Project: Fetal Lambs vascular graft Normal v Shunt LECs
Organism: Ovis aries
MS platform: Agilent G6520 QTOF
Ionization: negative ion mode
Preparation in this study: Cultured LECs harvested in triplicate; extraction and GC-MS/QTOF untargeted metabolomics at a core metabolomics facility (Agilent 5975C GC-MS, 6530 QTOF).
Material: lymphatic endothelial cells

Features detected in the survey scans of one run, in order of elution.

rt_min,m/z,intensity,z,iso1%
29.29,448.880,8.5e2,-,-
29.29,174.059,8.4e2,-,-
29.32,356.993,8.6e2,-,-
29.34,216.925,1.5e3,-,-
29.34,398.861,1.5e3,-,-
29.34,192.885,1.5e3,-,-
29.34,433.298,9.1e2,-,-
29.34,883.000,8.3e2,-,-
29.36,997.015,1.4e3,-,-
29.36,291.202,1.3e3,-,-
29.36,155.946,1.2e3,-,-
29.36,256.897,1.0e3,-,-
29.36,361.013,9.8e2,-,-
29.37,286.914,1.5e3,-,-
29.37,293.188,1.3e3,-,-
29.37,218.923,1.2e3,-,-
29.37,780.028,1.1e3,-,-
29.37,285.096,1.0e3,-,-
29.37,434.885,9.4e2,-,-
29.37,297.155,9.4e2,-,-
29.37,203.008,8.9e2,-,-
29.37,482.935,8.7e2,-,-
29.37,470.890,8.4e2,-,-
29.41,352.855,1.5e3,-,-
29.41,247.056,1.1e3,-,-
29.41,218.927,1.0e3,-,-
29.41,337.898,9.7e2,-,-
29.41,170.832,8.9e2,-,-
29.42,258.921,1.7e3,-,-
29.42,208.935,1.6e3,-,-
29.44,266.151,1.7e3,-,-
29.44,235.180,1.5e3,-,-
29.44,438.856,1.5e3,-,-
29.44,280.980,1.4e3,-,-
29.44,233.048,1.4e3,-,-
29.44,534.805,1.4e3,-,-
29.44,339.198,1.3e3,-,-
29.46,253.026,1.2e3,-,-
29.46,436.866,1.1e3,-,-
29.46,165.012,1.0e3,-,-
29.46,196.885,9.6e2,-,-
29.46,443.258,9.3e2,-,-
29.46,342.962,9.1e2,-,-
29.46,161.005,8.8e2,-,-
29.46,350.854,8.2e2,-,-
29.47,278.944,1.3e3,-,-
29.47,310.902,1.2e3,-,-
29.47,319.228,1.1e3,-,-
29.47,156.949,9.5e2,-,-
29.47,444.951,8.7e2,-,-
29.49,254.901,1.4e3,-,-
29.49,220.922,8.4e2,-,-
29.51,222.027,1.3e3,-,-
29.51,216.923,1.2e3,-,-
29.51,370.875,8.2e2,-,-
29.52,908.051,1.3e3,-,-
29.52,475.847,1.2e3,-,-
29.52,440.856,1.2e3,-,-
29.52,486.946,9.4e2,-,-
29.52,223.026,8.9e2,-,-
29.54,177.041,1.2e3,-,-
29.54,395.868,1.1e3,-,-
29.56,397.863,1.3e3,-,-
29.56,256.899,1.1e3,-,-
29.56,339.202,9.3e2,-,-
29.56,462.904,8.9e2,-,-
29.56,867.003,8.6e2,-,-
29.57,706.994,1.5e3,-,-
29.57,276.943,1.4e3,-,-
29.57,165.014,9.3e2,-,-
29.59,196.880,1.2e3,-,-
29.61,412.838,1.6e3,-,-
29.61,129.092,1.2e3,-,-
29.62,534.808,1.6e3,-,-
29.64,335.900,9.0e2,-,-
29.66,192.882,1.6e3,-,-
29.66,286.912,1.5e3,-,-
29.66,1008.026,9.5e2,-,-
29.67,310.899,1.2e3,-,-
29.67,247.059,1.1e3,-,-
29.67,297.151,8.8e2,-,-
29.67,406.858,8.2e2,-,-
29.69,264.035,8.5e2,-,-
29.69,380.977,8.2e2,-,-
29.71,258.918,1.6e3,-,-
29.71,220.925,9.6e2,-,-
29.71,402.974,8.8e2,-,-
29.71,272.883,8.6e2,-,-
29.71,1161.971,8.3e2,-,-
29.71,883.004,8.3e2,-,-
29.72,216.925,1.4e3,-,-
29.72,319.231,1.1e3,-,-
29.72,424.834,9.2e2,-,-
29.72,256.895,9.1e2,-,-
29.74,243.968,1.3e3,-,-
29.74,330.984,9.8e2,-,-
29.74,486.940,9.2e2,-,-
29.74,122.967,8.7e2,-,-
29.74,249.153,8.5e2,-,-
29.74,267.151,8.2e2,-,-
29.76,210.929,1.0e3,-,-
29.76,295.230,9.1e2,-,-
29.77,475.842,1.4e3,-,-
29.77,339.197,8.6e2,-,-
29.79,439.115,1.4e3,-,-
29.79,342.958,1.1e3,-,-
29.79,350.845,8.6e2,-,-
29.81,223.023,1.2e3,-,-
29.81,1176.234,1.0e3,1,42
29.81,186.972,1.0e3,-,-
29.81,220.921,9.8e2,-,-
29.82,293.181,1.6e3,-,-
29.82,247.055,1.2e3,-,-
29.84,173.957,1.4e3,-,-
29.84,434.888,9.8e2,-,-
29.84,494.940,8.5e2,-,-
29.86,233.045,1.6e3,-,-
29.86,208.070,1.5e3,-,-
29.87,440.852,1.1e3,-,-
29.87,310.901,1.0e3,-,-
29.87,253.028,9.6e2,-,-
29.87,319.227,9.5e2,-,-
29.89,408.861,1.4e3,-,-
29.89,439.111,1.2e3,-,-
29.89,249.975,9.4e2,-,-
29.91,1040.037,1.7e3,-,-
29.91,285.100,1.2e3,-,-
29.91,444.961,9.6e2,-,-
29.91,402.983,9.4e2,-,-
29.92,380.971,1.0e3,-,-
29.92,1031.011,8.7e2,-,-
29.92,122.970,8.4e2,-,-
29.94,194.896,1.8e3,-,-
29.94,297.154,1.1e3,-,-
29.94,186.968,9.3e2,-,-
29.96,330.979,1.2e3,-,-
29.96,241.216,1.1e3,-,-
29.97,410.856,1.7e3,-,-
29.97,412.833,1.6e3,-,-
29.97,194.935,1.5e3,-,-
29.97,436.859,1.4e3,-,-
29.97,440.857,9.4e2,-,-
29.97,342.961,9.2e2,-,-
29.99,304.987,1.6e3,-,-
29.99,218.923,1.1e3,-,-
29.99,486.946,8.9e2,-,-
30.01,174.955,1.2e3,-,-
30.01,210.927,9.1e2,-,-
30.01,994.023,8.9e2,-,-
30.02,476.839,8.5e2,-,-
30.04,222.028,1.1e3,-,-
30.06,192.887,1.3e3,-,-
30.06,807.991,1.1e3,-,-
30.06,310.903,9.1e2,-,-
30.07,243.969,1.3e3,-,-
30.07,161.003,1.2e3,-,-
30.09,280.977,1.2e3,-,-
30.09,380.977,1.1e3,-,-
30.09,544.964,1.1e3,-,-
30.09,165.007,8.8e2,-,-
30.09,181.005,8.2e2,-,-
30.11,156.947,9.9e2,-,-
30.11,434.886,9.7e2,-,-
30.11,484.943,9.5e2,-,-
30.12,297.243,8.8e2,-,-
30.16,291.198,1.5e3,-,-
30.16,534.807,1.4e3,-,-
30.16,339.200,1.3e3,-,-
30.16,330.980,1.0e3,-,-
30.16,396.219,9.6e2,-,-
30.17,280.236,1.1e3,-,-
30.17,196.882,1.1e3,-,-
30.17,170.832,1.1e3,-,-
30.17,272.883,8.9e2,-,-
30.19,223.020,1.2e3,-,-
30.21,456.834,1.2e3,-,-
30.21,253.021,1.2e3,-,-
30.22,192.883,1.7e3,-,-
30.22,218.926,1.2e3,-,-
30.22,241.218,9.0e2,-,-
30.24,412.842,1.6e3,-,-
30.24,352.857,1.2e3,-,-
30.26,250.018,9.0e2,-,-
30.26,486.946,8.6e2,-,-
30.27,352.852,1.5e3,-,-
30.27,882.997,1.1e3,-,-
30.27,486.939,8.5e2,-,-
30.29,209.003,9.4e2,-,-
30.29,476.842,8.8e2,-,-
30.31,194.932,1.5e3,-,-
30.31,171.102,1.2e3,-,-
30.31,330.980,1.0e3,-,-
30.32,254.902,1.4e3,-,-
30.32,291.201,1.2e3,-,-
30.32,445.186,1.1e3,-,-
30.34,958.971,1.2e3,-,-
30.34,439.112,1.0e3,-,-
30.34,277.200,8.6e2,-,-
30.36,319.231,1.1e3,-,-
30.36,247.055,1.1e3,-,-
30.36,406.865,1.1e3,-,-
30.37,297.152,1.2e3,-,-
30.37,494.948,9.9e2,-,-
30.37,361.010,9.7e2,-,-
30.37,380.971,9.7e2,-,-
30.39,534.810,1.2e3,-,-
30.39,395.865,8.9e2,-,-
30.39,335.901,8.6e2,-,-
30.41,438.860,1.3e3,-,-
30.41,256.899,9.6e2,-,-
30.42,247.059,1.2e3,-,-
30.44,323.007,1.2e3,-,-
30.44,350.845,9.1e2,-,-
30.44,444.954,8.9e2,-,-
30.46,235.181,1.4e3,-,-
30.46,196.878,1.3e3,-,-
30.46,218.923,1.2e3,-,-
30.46,253.026,1.1e3,-,-
30.47,276.944,1.4e3,-,-
30.47,223.021,1.1e3,-,-
30.47,330.980,8.6e2,-,-
30.49,438.854,1.6e3,1,23
30.49,486.948,8.8e2,-,-
30.52,276.947,1.3e3,-,-
30.52,252.903,1.2e3,-,-
30.52,342.959,1.1e3,-,-
30.52,174.957,1.1e3,-,-
30.56,177.040,1.2e3,-,-
30.56,402.976,1.1e3,-,-
30.56,414.854,1.1e3,-,-
30.56,196.882,1.0e3,-,-
30.56,476.836,1.0e3,-,-
30.56,342.961,9.2e2,-,-
30.57,706.993,1.5e3,-,-
30.57,137.039,8.4e2,-,-
30.59,412.840,1.6e3,-,-
30.59,293.187,1.0e3,-,-
30.59,398.856,9.4e2,-,-
30.59,249.152,8.5e2,-,-
30.61,241.972,8.3e2,-,-
30.62,410.859,1.3e3,-,-
30.64,291.199,1.7e3,-,-
30.64,305.218,1.5e3,-,-
30.64,408.865,1.2e3,-,-
30.64,482.942,9.2e2,-,-
30.64,1036.067,9.1e2,-,-
30.64,222.027,9.0e2,-,-
30.67,208.934,1.4e3,-,-
30.67,319.230,1.3e3,-,-
30.71,445.186,1.0e3,-,-
30.72,193.035,1.7e3,-,-
30.72,339.198,1.0e3,-,-
30.74,156.947,1.0e3,-,-
30.74,434.881,9.9e2,-,-
30.74,269.246,9.1e2,-,-
30.74,432.901,8.8e2,-,-
30.76,293.183,1.5e3,-,-
30.76,196.879,1.1e3,-,-
30.76,337.897,9.3e2,-,-
30.76,424.840,9.0e2,-,-
30.77,1008.026,1.1e3,-,-
30.77,186.969,9.4e2,-,-
30.77,310.899,9.1e2,-,-
30.81,276.950,1.3e3,-,-
30.86,250.019,9.5e2,-,-
30.87,194.932,1.4e3,-,-
30.87,436.863,1.3e3,-,-
30.87,218.926,1.2e3,-,-
30.87,129.091,1.1e3,-,-
30.87,181.003,9.5e2,-,-
30.87,253.029,8.6e2,-,-
30.87,470.886,8.3e2,-,-
30.89,398.863,9.1e2,-,-
30.89,335.900,8.2e2,-,-
30.91,208.067,1.1e3,-,-
30.91,295.226,1.0e3,-,-
30.91,1161.973,1.0e3,-,-
30.92,141.015,1.6e3,-,-
30.92,222.027,9.2e2,-,-
30.92,475.846,8.3e2,-,-
30.94,855.979,1.0e3,-,-
30.94,256.896,1.0e3,-,-
30.94,476.841,9.4e2,-,-
30.94,138.019,8.6e2,-,-
30.96,285.096,1.2e3,-,-
30.96,606.003,1.1e3,-,-
30.97,285.100,1.2e3,-,-
30.99,218.923,1.2e3,-,-
30.99,984.993,1.1e3,-,-
30.99,414.846,1.0e3,-,-
31.01,208.070,1.3e3,-,-
31.02,223.023,1.2e3,-,-
31.02,182.963,1.1e3,-,-
31.02,249.150,1.0e3,-,-
31.04,361.013,1.1e3,-,-
31.04,494.955,8.6e2,-,-
31.06,269.244,9.7e2,-,-
31.07,192.882,1.7e3,-,-
31.07,408.861,1.6e3,-,-
31.07,276.945,1.5e3,-,-
31.07,440.856,1.1e3,-,-
31.07,462.906,9.3e2,-,-
31.07,165.005,9.0e2,-,-
31.07,418.884,8.4e2,-,-
31.09,121.035,1.5e3,-,-
31.11,203.017,1.0e3,-,-
31.11,486.942,9.4e2,-,-
31.11,223.020,9.2e2,-,-
31.11,398.862,9.1e2,-,-
31.12,286.912,1.4e3,-,-
31.12,414.855,1.1e3,-,-
31.12,249.973,9.2e2,-,-
31.14,174.955,9.9e2,-,-
31.16,291.197,1.4e3,1,23
31.16,220.922,9.4e2,-,-
31.16,230.983,9.0e2,-,-
31.16,475.839,8.9e2,-,-
31.17,288.910,9.4e2,-,-
31.17,350.845,8.4e2,-,-
31.19,276.945,1.3e3,-,-
31.21,445.185,1.0e3,-,-
31.21,434.884,1.0e3,-,-
31.21,122.968,8.9e2,-,-
31.21,250.018,8.7e2,-,-
31.22,438.861,1.3e3,1,23
31.22,406.866,9.9e2,-,-
31.22,470.878,8.9e2,-,-
31.26,253.024,9.0e2,-,-
31.27,223.021,1.2e3,-,-
31.27,208.071,1.2e3,-,-
31.27,494.945,8.9e2,-,-
31.27,482.945,8.3e2,-,-
31.29,138.021,9.7e2,-,-
31.29,484.944,9.0e2,-,-
31.29,297.154,8.4e2,-,-
31.31,293.182,1.4e3,-,-
31.31,691.975,1.2e3,-,-
31.31,258.923,1.2e3,-,-
31.31,230.986,9.5e2,-,-
31.32,475.840,1.0e3,-,-
31.34,958.973,1.2e3,-,-
31.34,256.898,9.6e2,-,-
31.36,233.045,1.7e3,-,-
31.39,194.934,1.2e3,-,-
31.41,165.008,9.4e2,-,-
31.42,325.188,1.7e3,-,-
31.42,161.002,9.9e2,-,-
31.42,456.834,8.8e2,-,-
31.44,436.868,1.4e3,-,-
31.44,438.854,1.3e3,-,-
31.44,780.028,1.3e3,-,-
31.44,319.227,1.2e3,-,-
31.44,397.866,1.0e3,-,-
31.46,297.153,1.0e3,-,-
31.46,1161.968,9.4e2,-,-
31.47,352.854,1.5e3,-,-
31.47,247.053,1.1e3,-,-
31.47,882.993,1.1e3,-,-
31.47,266.151,9.0e2,-,-
31.49,192.881,1.4e3,-,-
31.49,171.103,9.7e2,-,-
31.51,438.861,1.2e3,-,-
31.51,434.871,9.4e2,-,-
31.51,249.154,9.1e2,-,-
31.51,1032.981,9.0e2,-,-
31.52,412.835,1.3e3,-,-
31.52,445.185,1.1e3,-,-
31.54,436.860,1.3e3,-,-
31.54,285.098,1.2e3,-,-
31.56,249.974,9.0e2,-,-
31.57,305.219,1.5e3,-,-
31.57,253.026,1.0e3,-,-
31.57,544.965,1.0e3,-,-
31.57,323.004,8.7e2,-,-
31.59,291.197,1.1e3,-,-
31.59,1008.029,1.1e3,-,-
31.59,174.959,1.0e3,-,-
31.59,908.048,1.0e3,-,-
31.61,218.925,1.2e3,-,-
31.61,210.933,8.2e2,-,-
31.61,482.941,8.2e2,-,-
31.62,256.899,1.2e3,-,-
31.62,121.034,1.0e3,-,-
31.64,165.004,9.3e2,-,-
31.66,276.947,1.6e3,-,-
31.66,438.854,1.5e3,1,33
31.66,436.865,1.5e3,-,-
31.66,258.921,1.4e3,-,-
31.66,121.037,1.4e3,-,-
31.66,969.003,1.2e3,-,-
31.66,443.255,8.8e2,-,-
31.66,130.992,8.7e2,-,-
31.67,882.999,1.2e3,-,-
31.67,174.956,1.0e3,-,-
31.71,243.970,1.3e3,-,-
31.71,414.842,1.0e3,-,-
31.71,209.005,9.5e2,-,-
31.71,250.019,9.4e2,-,-
31.71,222.025,9.1e2,-,-
31.72,881.024,1.7e3,1,27
